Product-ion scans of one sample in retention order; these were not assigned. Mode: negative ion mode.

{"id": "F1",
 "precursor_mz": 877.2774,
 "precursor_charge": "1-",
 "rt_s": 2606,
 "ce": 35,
 "ions": [[509.2559, 3], [521.4570, 5], [669.3074, 100], [715.3345, 6], [805.4943, 2], [847.0007, 2]]}

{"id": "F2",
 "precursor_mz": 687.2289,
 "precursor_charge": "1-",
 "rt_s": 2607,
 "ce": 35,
 "ions": [[657.3298, 11], [669.2465, 100]]}

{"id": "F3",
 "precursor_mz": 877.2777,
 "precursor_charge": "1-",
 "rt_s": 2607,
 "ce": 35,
 "ions": [[669.3460, 100], [695.2444, 3], [715.2830, 3], [832.2410, 4], [833.2770, 4], [841.4571, 2], [859.2899, 2]]}

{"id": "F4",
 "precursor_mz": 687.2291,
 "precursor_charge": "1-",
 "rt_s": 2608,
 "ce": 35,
 "ions": [[657.3209, 12], [669.2833, 100]]}

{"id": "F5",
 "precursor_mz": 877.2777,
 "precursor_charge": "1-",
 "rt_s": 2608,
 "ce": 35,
 "ions": [[373.4332, 4], [419.3945, 4], [450.9465, 3], [479.5117, 2], [487.2637, 3], [494.4004, 4], [509.2559, 12], [510.4073, 2], [546.0706, 3], [669.2770, 100], [670.2945, 81], [679.4933, 3], [681.0809, 4], [700.5515, 4], [715.2645, 18], [716.2805, 15], [738.9048, 4], [742.2485, 2], [769.9743, 3], [775.8140, 4], [790.3372, 5], [830.6734, 5], [831.8192, 5], [834.1392, 15], [841.8380, 4], [847.3956, 9], [859.5056, 6], [860.3278, 5]]}

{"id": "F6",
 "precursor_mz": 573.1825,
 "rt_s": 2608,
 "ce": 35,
 "ions": [[175.9280, 2], [191.0935, 14], [206.0551, 4], [221.0957, 3], [234.9930, 8], [247.0979, 5], [250.1322, 4], [265.0965, 100], [409.2245, 5], [524.0419, 3]]}

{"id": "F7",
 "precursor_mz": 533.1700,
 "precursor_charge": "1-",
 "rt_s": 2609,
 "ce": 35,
 "ions": [[160.8860, 4], [178.9981, 3], [209.1068, 17], [297.2126, 2], [309.1954, 26], [323.2322, 3], [327.2496, 18], [411.1569, 2], [461.4985, 3], [471.1393, 18], [489.2634, 100], [515.4043, 5]]}

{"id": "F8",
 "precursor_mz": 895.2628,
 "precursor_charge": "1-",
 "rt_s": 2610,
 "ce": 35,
 "ions": [[331.9454, 3], [346.8995, 3], [400.1988, 3], [418.1585, 4], [585.1393, 2], [592.1246, 2], [593.2037, 12], [594.2321, 7], [599.2541, 11], [600.3652, 17], [601.3835, 12], [669.1962, 2], [688.9740, 2], [700.4070, 6], [712.8765, 3], [714.2352, 3], [715.3318, 2], [728.4774, 2], [731.3151, 29], [732.2784, 100], [733.2379, 35], [745.9786, 2], [756.2687, 3], [771.5320, 2], [851.3112, 5], [876.3123, 5]]}

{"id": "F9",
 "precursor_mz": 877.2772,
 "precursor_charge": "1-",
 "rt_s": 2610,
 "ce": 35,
 "ions": [[481.2471, 2], [507.3997, 4], [521.1749, 3], [669.3379, 100], [670.4229, 18], [715.2949, 9], [716.3374, 3], [725.5605, 2], [847.3639, 3], [859.4752, 5], [860.1816, 4]]}

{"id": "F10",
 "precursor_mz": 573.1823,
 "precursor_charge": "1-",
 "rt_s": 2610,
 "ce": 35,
 "ions": [[190.9465, 13], [206.0619, 3], [221.1121, 6], [235.0710, 10], [247.1355, 3], [250.0536, 3], [265.1041, 100], [409.1117, 7], [427.1900, 4], [541.3199, 4]]}

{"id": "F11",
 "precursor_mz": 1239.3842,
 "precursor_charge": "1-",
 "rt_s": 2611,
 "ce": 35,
 "ions": [[704.5831, 42], [828.2847, 18], [981.6392, 70], [1079.4689, 17], [1088.1091, 100], [1121.6245, 35], [1154.9707, 69]]}

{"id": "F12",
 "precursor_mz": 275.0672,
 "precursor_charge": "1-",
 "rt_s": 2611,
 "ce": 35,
 "ions": [[203.0538, 100], [231.0419, 10]]}

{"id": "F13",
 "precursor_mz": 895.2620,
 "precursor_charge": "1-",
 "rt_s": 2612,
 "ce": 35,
 "ions": [[285.3018, 3], [299.1323, 3], [313.0932, 5], [347.0869, 4], [537.6503, 2], [546.0963, 4], [563.4857, 3], [592.2846, 5], [593.3745, 12], [594.4263, 10], [599.3249, 7], [600.2628, 9], [651.6625, 3], [666.0613, 3], [691.1567, 3], [700.1824, 5], [715.2504, 6], [719.5857, 3], [731.5676, 43], [732.3177, 100], [733.3947, 27], [773.6176, 3], [774.4377, 5], [775.4759, 3], [848.7809, 2], [850.3223, 11], [861.6942, 2], [877.2369, 2]]}

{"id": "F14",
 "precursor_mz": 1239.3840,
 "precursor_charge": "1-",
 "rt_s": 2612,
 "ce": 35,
 "ions": [[1053.0472, 84], [1099.2144, 24], [1195.1599, 12], [1203.5581, 74], [1220.6014, 100]]}

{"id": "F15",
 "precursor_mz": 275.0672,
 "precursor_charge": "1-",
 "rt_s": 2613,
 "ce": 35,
 "ions": [[203.1579, 100], [231.0594, 9]]}

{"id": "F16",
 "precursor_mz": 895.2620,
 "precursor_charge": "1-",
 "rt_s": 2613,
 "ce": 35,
 "ions": [[300.2070, 36], [315.2137, 22], [357.4016, 13], [399.3241, 27], [525.4998, 13], [573.0071, 10], [593.2203, 25], [594.0910, 22], [601.5909, 13], [620.2702, 16], [628.6318, 11], [689.2774, 13], [692.2960, 39], [702.0485, 18], [732.3660, 47], [733.4333, 100], [734.4513, 65], [750.6053, 24], [757.3778, 41], [763.5258, 22], [809.6857, 18], [819.9434, 28], [832.0156, 14], [843.4511, 62], [846.2585, 32], [847.9848, 12], [861.2360, 21], [874.0223, 39]]}

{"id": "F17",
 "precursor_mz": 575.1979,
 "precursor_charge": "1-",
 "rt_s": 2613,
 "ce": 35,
 "ions": [[190.0832, 10], [191.0546, 6], [192.0088, 10], [205.0963, 24], [221.1283, 5], [223.1346, 11], [234.8540, 11], [236.0486, 8], [236.9368, 6], [248.2038, 4], [259.3199, 8], [265.1676, 100], [266.1981, 84], [267.1834, 20], [289.1525, 7], [295.1792, 4], [348.8992, 6], [370.9831, 6], [413.3138, 11], [459.2701, 10], [503.2086, 17], [509.2562, 5], [513.3350, 6], [529.0758, 4], [531.3566, 16], [557.3827, 5], [558.3583, 7], [560.2016, 6]]}

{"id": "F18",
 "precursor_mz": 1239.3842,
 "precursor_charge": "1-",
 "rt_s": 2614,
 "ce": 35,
 "ions": [[599.2079, 100], [1220.8446, 31]]}

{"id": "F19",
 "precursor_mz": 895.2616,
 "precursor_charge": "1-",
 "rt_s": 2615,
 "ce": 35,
 "ions": [[347.3132, 8], [374.2083, 10], [416.7869, 20], [442.2630, 8], [549.1965, 10], [564.5645, 14], [588.1559, 26], [594.2169, 21], [595.0986, 9], [619.4269, 11], [620.3266, 10], [675.3948, 10], [690.9528, 6], [701.3306, 17], [708.1727, 8], [731.6803, 10], [732.7948, 38], [733.4402, 81], [734.2930, 100], [775.6558, 14], [776.4353, 18], [777.5701, 12], [792.3096, 21], [818.6276, 6], [835.5303, 9], [852.2789, 9], [866.4194, 11], [877.7292, 22]]}

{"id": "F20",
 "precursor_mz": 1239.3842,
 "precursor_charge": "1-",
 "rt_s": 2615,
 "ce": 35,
 "ions": [[574.9103, 27], [619.3636, 68], [951.1962, 34], [959.6482, 34], [1024.3627, 46], [1077.2883, 96], [1078.5056, 100], [1124.0271, 18], [1169.3811, 30], [1203.6592, 32], [1219.2041, 12]]}

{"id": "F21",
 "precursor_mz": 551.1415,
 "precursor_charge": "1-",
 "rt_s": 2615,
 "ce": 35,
 "ions": [[158.1617, 3], [169.1742, 3], [203.0634, 39], [231.2594, 3], [234.1970, 4], [275.1045, 100], [315.2773, 22], [327.2838, 6], [333.1800, 5], [344.1233, 4], [359.3804, 5], [363.0653, 3], [388.0460, 7], [418.6617, 14], [431.3616, 7], [433.4002, 5], [447.4572, 11], [450.1859, 2], [491.1761, 9], [505.4802, 7], [507.2342, 4], [532.3592, 17], [533.1599, 9]]}

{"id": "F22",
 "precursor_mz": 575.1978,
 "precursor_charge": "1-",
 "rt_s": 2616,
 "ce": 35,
 "ions": [[163.9178, 7], [191.9800, 7], [205.0171, 11], [223.0454, 5], [232.0581, 6], [234.9957, 5], [236.0266, 10], [237.0300, 16], [248.1909, 13], [265.2351, 46], [266.0768, 69], [267.2978, 19], [295.2801, 7], [346.4106, 5], [413.3164, 15], [428.9710, 7], [433.7159, 9], [458.8998, 12], [459.5176, 30], [487.2935, 9], [495.2418, 6], [503.2344, 100], [513.2946, 18], [531.1680, 11], [539.0667, 6], [541.1354, 5], [557.6487, 5], [565.7350, 6]]}

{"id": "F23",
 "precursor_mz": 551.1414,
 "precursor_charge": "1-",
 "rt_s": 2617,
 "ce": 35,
 "ions": [[170.9948, 11], [211.0275, 11], [256.1329, 6], [274.9539, 100], [309.0731, 5], [333.3764, 10], [337.0934, 16], [343.2748, 21], [345.3074, 15], [370.4033, 3], [385.7008, 8], [388.4290, 17], [411.3519, 10], [417.2060, 21], [418.3141, 19], [419.4399, 4], [429.4459, 4], [445.3049, 10], [447.2702, 16], [475.4012, 3], [477.7015, 5], [486.3121, 30], [491.2211, 12], [495.4775, 22], [507.4039, 9], [509.6683, 6], [510.7079, 23], [533.2363, 50]]}

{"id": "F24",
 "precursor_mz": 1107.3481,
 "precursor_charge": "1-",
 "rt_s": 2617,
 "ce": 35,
 "ions": [[794.9014, 56], [903.3783, 84], [942.1938, 88], [993.1934, 33], [1021.2264, 100], [1055.3784, 37], [1087.0465, 74], [1089.2534, 40]]}

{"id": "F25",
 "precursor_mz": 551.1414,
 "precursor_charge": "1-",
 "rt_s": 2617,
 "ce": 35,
 "ions": [[176.1344, 2], [202.9849, 31], [231.9850, 3], [241.1290, 4], [274.9406, 98], [276.0928, 100], [333.2131, 14], [354.3695, 2], [373.2608, 13], [397.2232, 9], [400.2550, 2], [430.4562, 10], [431.3243, 8], [447.2943, 29], [463.4098, 2], [465.1651, 11], [466.6705, 11], [481.3978, 12], [492.3610, 20], [509.3576, 28], [518.4272, 5], [526.7410, 6], [533.5663, 6], [534.2228, 3]]}

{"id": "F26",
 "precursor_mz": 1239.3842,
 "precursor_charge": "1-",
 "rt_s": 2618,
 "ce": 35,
 "ions": [[702.4578, 60], [786.5080, 31], [835.8235, 100], [963.3572, 75], [1053.5216, 41], [1072.5574, 66], [1128.8232, 37]]}

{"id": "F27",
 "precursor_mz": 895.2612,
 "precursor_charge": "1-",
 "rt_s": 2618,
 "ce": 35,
 "ions": [[343.0154, 10], [347.2617, 46], [460.0548, 14], [489.1717, 17], [545.3232, 31], [563.0303, 11], [584.7267, 14], [588.4643, 10], [593.2476, 60], [626.3453, 18], [627.3970, 16], [688.5155, 7], [733.2489, 76], [734.3552, 49], [735.6352, 40], [765.7744, 56], [767.2524, 17], [768.3554, 14], [774.4468, 44], [776.4314, 32], [777.3385, 25], [793.0236, 12], [824.0762, 21], [831.1624, 26], [835.3809, 30], [853.2564, 100], [874.6102, 7], [879.2772, 21]]}

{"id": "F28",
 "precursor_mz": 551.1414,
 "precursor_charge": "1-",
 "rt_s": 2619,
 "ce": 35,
 "ions": [[241.0803, 27], [375.2728, 15], [377.2582, 84], [380.1760, 32], [391.3090, 24], [404.1483, 43], [419.3438, 36], [424.1011, 64], [447.4363, 17], [448.0518, 20], [480.4868, 36], [492.2204, 59], [507.1490, 45], [509.4858, 86], [510.1638, 65], [516.4890, 29], [533.3647, 45], [534.3074, 100]]}

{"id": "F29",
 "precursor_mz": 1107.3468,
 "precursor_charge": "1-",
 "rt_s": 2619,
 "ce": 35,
 "ions": [[533.2578, 45], [573.5046, 25], [665.0618, 30], [744.4653, 10], [897.4496, 70], [915.2032, 53], [948.1388, 100], [1020.4938, 20], [1063.5859, 23], [1087.1194, 60]]}

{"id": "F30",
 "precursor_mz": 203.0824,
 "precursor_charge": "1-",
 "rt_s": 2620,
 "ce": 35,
 "ions": [[116.0260, 32], [141.9938, 15], [159.0159, 100], [173.0405, 3], [185.9674, 9]]}

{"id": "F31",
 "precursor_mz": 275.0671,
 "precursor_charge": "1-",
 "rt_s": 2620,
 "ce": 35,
 "ions": [[203.0931, 58], [204.0627, 100], [231.0559, 4], [232.1315, 10]]}

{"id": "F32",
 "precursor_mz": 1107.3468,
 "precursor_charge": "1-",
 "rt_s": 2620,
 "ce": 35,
 "ions": [[505.2898, 15], [528.5546, 49], [597.2159, 20], [750.4308, 84], [759.3718, 35], [773.1176, 23], [913.4563, 81], [985.7275, 73], [992.4835, 46], [997.3911, 14], [1023.5085, 61], [1042.3687, 86], [1061.9595, 25], [1063.5378, 100], [1064.6018, 26], [1096.2561, 43]]}

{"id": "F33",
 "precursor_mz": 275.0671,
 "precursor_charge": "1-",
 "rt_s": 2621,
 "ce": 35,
 "ions": [[203.1830, 39], [204.0847, 100], [231.0877, 3], [232.1499, 13]]}

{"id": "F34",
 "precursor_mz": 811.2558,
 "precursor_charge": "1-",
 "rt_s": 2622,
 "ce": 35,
 "ions": [[275.0716, 100], [276.1400, 8], [347.2661, 11], [534.6993, 5], [535.3297, 15], [737.9548, 2], [763.6607, 2], [765.4289, 4], [766.6567, 6], [767.3632, 25], [792.3116, 3], [793.2601, 6]]}

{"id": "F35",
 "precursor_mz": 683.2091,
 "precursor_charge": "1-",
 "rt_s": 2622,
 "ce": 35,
 "ions": [[274.8951, 6], [359.3658, 3], [489.4425, 9], [501.6992, 3], [507.3583, 100], [595.3591, 7], [621.2714, 5], [623.1605, 6], [639.3823, 6], [653.5731, 2], [664.6669, 6], [665.4217, 7]]}

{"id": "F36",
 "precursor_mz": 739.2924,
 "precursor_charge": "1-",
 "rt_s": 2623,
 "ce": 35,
 "ions": [[231.1525, 3], [275.0974, 100], [695.2435, 4], [721.5830, 2]]}

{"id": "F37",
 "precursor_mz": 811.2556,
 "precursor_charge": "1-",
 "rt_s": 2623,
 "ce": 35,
 "ions": [[275.0463, 100], [276.1904, 6], [347.2525, 6], [448.1658, 3], [535.2445, 20], [689.2676, 4], [750.6646, 3], [766.4520, 7], [767.2293, 19]]}

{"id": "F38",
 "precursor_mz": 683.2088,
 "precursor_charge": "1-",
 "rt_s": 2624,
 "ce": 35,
 "ions": [[275.2531, 5], [489.3735, 4], [507.3722, 100], [595.1845, 7], [621.5136, 4], [623.3211, 7], [639.2812, 3], [665.4470, 18]]}

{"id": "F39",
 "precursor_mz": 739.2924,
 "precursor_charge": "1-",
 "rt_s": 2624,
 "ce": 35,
 "ions": [[275.0677, 100], [276.1714, 58], [368.2918, 7], [382.3798, 2], [428.2481, 3], [458.2810, 4], [509.3911, 3], [515.4569, 3], [519.2986, 5], [525.5233, 3], [536.3539, 3], [544.3521, 11], [546.5513, 3], [563.5182, 14], [564.4235, 10], [589.1398, 3], [598.3393, 9], [611.5599, 6], [654.4699, 3], [665.4272, 7], [675.3287, 3], [694.4383, 12], [695.3135, 6], [696.3545, 14], [698.3272, 4], [706.3223, 5], [721.2971, 17], [722.3343, 14]]}

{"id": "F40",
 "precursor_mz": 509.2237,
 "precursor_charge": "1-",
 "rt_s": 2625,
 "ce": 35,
 "ions": [[463.2144, 100]]}

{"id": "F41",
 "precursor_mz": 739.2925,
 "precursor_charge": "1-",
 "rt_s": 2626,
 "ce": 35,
 "ions": [[275.0959, 100], [276.1116, 82], [368.2540, 4], [448.9496, 3], [499.4736, 3], [535.9542, 3], [544.3147, 9], [558.3143, 5], [561.3832, 5], [564.6534, 3], [572.3568, 4], [598.5267, 6], [642.2231, 4], [645.3365, 2], [672.2809, 3], [680.4522, 6], [693.9643, 4], [696.4203, 19], [718.0879, 8], [721.7090, 5], [722.3597, 16]]}

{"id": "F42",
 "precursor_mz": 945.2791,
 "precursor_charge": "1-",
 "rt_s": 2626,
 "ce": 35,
 "ions": [[329.2168, 7], [330.1021, 8], [347.2344, 15], [535.3240, 30], [536.4531, 59], [561.3618, 14], [573.2249, 15], [590.7990, 14], [622.4197, 33], [669.1628, 100], [729.1672, 11], [777.4241, 10], [780.7581, 8], [783.1625, 10], [794.2543, 17], [811.1733, 16], [815.6088, 23], [827.4557, 9], [829.3422, 15], [846.3610, 13], [858.1220, 41], [865.8044, 7], [871.4913, 36], [881.1232, 13], [900.4265, 99], [901.2709, 10], [912.2993, 15], [927.5117, 21]]}

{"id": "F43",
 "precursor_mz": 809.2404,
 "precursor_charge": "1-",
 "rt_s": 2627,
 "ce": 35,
 "ions": [[275.1963, 100], [285.1306, 4], [344.2523, 3], [389.3344, 3], [391.2468, 4], [447.2363, 10], [448.3962, 4], [469.3419, 4], [525.3795, 3], [532.3765, 13], [533.3280, 23], [535.3246, 4], [581.1795, 4], [582.4694, 4], [609.6509, 9], [612.0294, 11], [670.4204, 5], [718.3803, 10], [719.4037, 6], [721.3889, 5], [730.5262, 4], [764.5574, 13], [765.4717, 24], [780.5308, 3], [785.3925, 3], [790.4637, 5], [791.5494, 8], [793.6127, 9]]}

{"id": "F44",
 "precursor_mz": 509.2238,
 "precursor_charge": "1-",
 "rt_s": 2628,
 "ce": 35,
 "ions": [[463.3369, 100], [491.2534, 3]]}

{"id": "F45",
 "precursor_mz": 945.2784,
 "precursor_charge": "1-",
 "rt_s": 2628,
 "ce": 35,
 "ions": [[275.0881, 17], [329.0623, 6], [330.0804, 7], [353.1602, 11], [535.2190, 53], [536.2369, 19], [572.8867, 6], [606.0477, 6], [620.1826, 6], [631.1465, 10], [638.3010, 14], [668.1479, 7], [669.2055, 100], [669.8282, 6], [701.3627, 9], [763.3614, 11], [767.4518, 7], [781.3490, 10], [793.3679, 6], [845.8397, 7], [857.3593, 14], [859.3344, 10], [873.3222, 6], [879.4149, 16], [899.3076, 9], [900.5645, 33], [901.5303, 10], [926.9022, 32]]}

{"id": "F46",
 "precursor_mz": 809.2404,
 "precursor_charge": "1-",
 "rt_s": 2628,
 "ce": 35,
 "ions": [[275.0366, 100], [298.2820, 5], [315.1236, 5], [418.1239, 4], [447.2518, 4], [466.5707, 4], [501.0302, 3], [529.5976, 5], [532.0295, 7], [533.3981, 9], [579.2212, 6], [597.3936, 3], [605.0317, 4], [611.6042, 5], [622.8347, 4], [626.0715, 4], [633.2690, 3], [645.3715, 3], [646.9091, 4], [688.5939, 5], [692.4437, 4], [711.4013, 3], [728.6298, 8], [763.1973, 3], [764.3450, 18], [765.2504, 23], [779.2910, 4], [791.3211, 9]]}

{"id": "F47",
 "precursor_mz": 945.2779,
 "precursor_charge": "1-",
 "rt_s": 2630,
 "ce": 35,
 "ions": [[357.2819, 10], [417.2512, 13], [537.4273, 5], [632.3023, 46], [670.1035, 72], [671.5036, 9], [678.5374, 15], [697.6323, 5], [710.3264, 20], [722.5291, 5], [726.3897, 24], [740.0833, 19], [749.1917, 33], [750.3687, 15], [756.0005, 10], [790.3322, 12], [857.6346, 11], [858.3771, 100], [864.8158, 14], [865.4478, 7], [884.5295, 8], [901.3303, 77], [902.2472, 38], [915.3705, 17], [924.4596, 23], [927.4581, 25], [928.4907, 52]]}

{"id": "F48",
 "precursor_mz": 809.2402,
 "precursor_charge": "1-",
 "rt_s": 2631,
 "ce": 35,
 "ions": [[275.0006, 100], [275.8249, 32], [284.2527, 8], [447.0831, 13], [478.5403, 27], [501.4114, 16], [504.3397, 18], [522.4379, 19], [533.4192, 31], [534.1606, 39], [537.4994, 9], [563.5823, 8], [598.4584, 12], [617.3303, 15], [629.8484, 11], [633.9887, 13], [634.5970, 10], [635.2913, 12], [664.2014, 21], [704.5908, 14], [711.4718, 14], [736.1977, 8], [763.8046, 15], [765.2753, 71], [766.5023, 45], [789.1822, 13], [791.5828, 35], [792.5476, 21]]}

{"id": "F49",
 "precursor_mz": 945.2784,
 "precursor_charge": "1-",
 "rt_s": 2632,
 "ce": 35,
 "ions": [[274.8346, 9], [306.0581, 30], [406.1252, 42], [546.0095, 25], [600.2556, 20], [630.3424, 20], [669.3807, 38], [670.5574, 23], [702.0431, 14], [750.4127, 13], [770.1204, 16], [781.7001, 22], [813.0363, 4], [826.1976, 18], [858.5007, 14], [872.2780, 9], [873.4803, 24], [900.1530, 20], [901.5761, 100], [902.3879, 27], [927.3297, 4]]}

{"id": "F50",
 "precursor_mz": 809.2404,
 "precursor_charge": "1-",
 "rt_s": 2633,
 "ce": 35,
 "ions": [[275.1151, 100], [276.3070, 13], [372.1756, 7], [437.4247, 12], [459.4288, 9], [496.3309, 19], [504.2426, 17], [522.5882, 8], [533.2130, 27], [534.2614, 30], [589.4910, 13], [594.2875, 13], [616.1495, 9], [633.6348, 20], [645.1379, 8], [677.9755, 8], [683.9838, 13], [691.5707, 15], [729.3115, 8], [737.5261, 13], [746.2197, 8], [748.5475, 10], [760.7896, 9], [764.3181, 8], [765.4656, 43], [766.4556, 20], [788.3141, 8], [791.5130, 37]]}

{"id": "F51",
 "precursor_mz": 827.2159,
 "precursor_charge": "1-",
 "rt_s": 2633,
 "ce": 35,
 "ions": [[276.2674, 3], [417.1727, 2], [452.1029, 2], [512.8575, 3], [523.3673, 2], [563.3575, 2], [641.1800, 4], [665.3983, 3], [685.4249, 2], [707.4203, 2], [765.4158, 7], [768.1473, 3], [780.2697, 2], [782.8361, 25], [783.5147, 100], [808.2999, 8], [809.6664, 5]]}

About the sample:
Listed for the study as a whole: Petroselinum crispum, blank sample
Mass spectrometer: LTQ-FT (Thermo Fisher Scientific)
Sample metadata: organism: Petroselinum crispum; treatment: cultivation shelf grown; cultivar: Paramount; tissue: root
Dataset: LC-MS analysis of parsley
